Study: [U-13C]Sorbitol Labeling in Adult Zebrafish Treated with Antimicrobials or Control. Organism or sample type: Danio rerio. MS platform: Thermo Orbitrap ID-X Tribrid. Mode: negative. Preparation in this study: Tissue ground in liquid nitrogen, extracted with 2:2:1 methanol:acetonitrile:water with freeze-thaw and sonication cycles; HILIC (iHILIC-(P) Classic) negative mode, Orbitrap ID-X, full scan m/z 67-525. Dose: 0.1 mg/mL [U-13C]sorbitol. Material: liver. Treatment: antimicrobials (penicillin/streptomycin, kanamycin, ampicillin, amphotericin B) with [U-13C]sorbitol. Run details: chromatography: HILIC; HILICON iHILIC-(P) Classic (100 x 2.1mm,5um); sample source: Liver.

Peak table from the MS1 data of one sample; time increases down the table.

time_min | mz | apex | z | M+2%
0.08 | 172.958 | 1.7e4 | - | -
0.08 | 72.993 | 1.1e4 | - | -
0.08 | 97.041 | 7.0e3 | - | -
0.08 | 245.983 | 3.6e3 | - | -
0.08 | 171.958 | 3.6e3 | - | -
0.08 | 232.979 | 3.5e3 | - | -
0.08 | 143.037 | 3.1e3 | - | -
0.08 | 227.203 | 3.0e3 | - | -
0.09 | 125.900 | 4.5e4 | - | -
0.09 | 116.934 | 1.8e4 | - | -
0.09 | 147.946 | 8.1e3 | - | -
0.09 | 127.897 | 7.1e3 | - | -
0.09 | 295.191 | 6.8e3 | - | -
0.09 | 80.975 | 6.1e3 | - | -
0.09 | 96.960 | 5.1e3 | - | -
0.09 | 219.175 | 4.0e3 | - | -
0.09 | 396.348 | 3.8e3 | - | -
0.09 | 171.139 | 3.6e3 | - | -
0.09 | 214.833 | 3.4e3 | - | -
0.09 | 149.945 | 3.3e3 | - | -
0.09 | 175.027 | 2.8e3 | - | -
0.09 | 167.937 | 2.6e3 | - | -
0.10 | 311.169 | 4.6e3 | - | -
0.10 | 325.184 | 4.1e3 | - | -
0.10 | 139.938 | 3.8e3 | - | -
0.10 | 96.961 | 3.4e3 | - | -
0.10 | 241.217 | 3.3e3 | 1 | -
0.11 | 168.989 | 6.1e3 | - | -
0.11 | 163.985 | 4.2e3 | - | -
0.11 | 362.970 | 4.0e3 | - | -
0.11 | 109.942 | 3.6e3 | - | -
0.11 | 184.938 | 3.6e3 | - | -
0.11 | 99.021 | 2.6e3 | - | -
0.11 | 166.014 | 2.4e3 | - | -
0.12 | 127.001 | 6.8e3 | - | -
0.12 | 223.020 | 4.7e3 | - | -
0.12 | 243.011 | 3.3e3 | - | -
0.12 | 117.929 | 3.2e3 | - | -
0.12 | 194.988 | 3.2e3 | - | -
0.12 | 253.217 | 2.5e3 | - | -
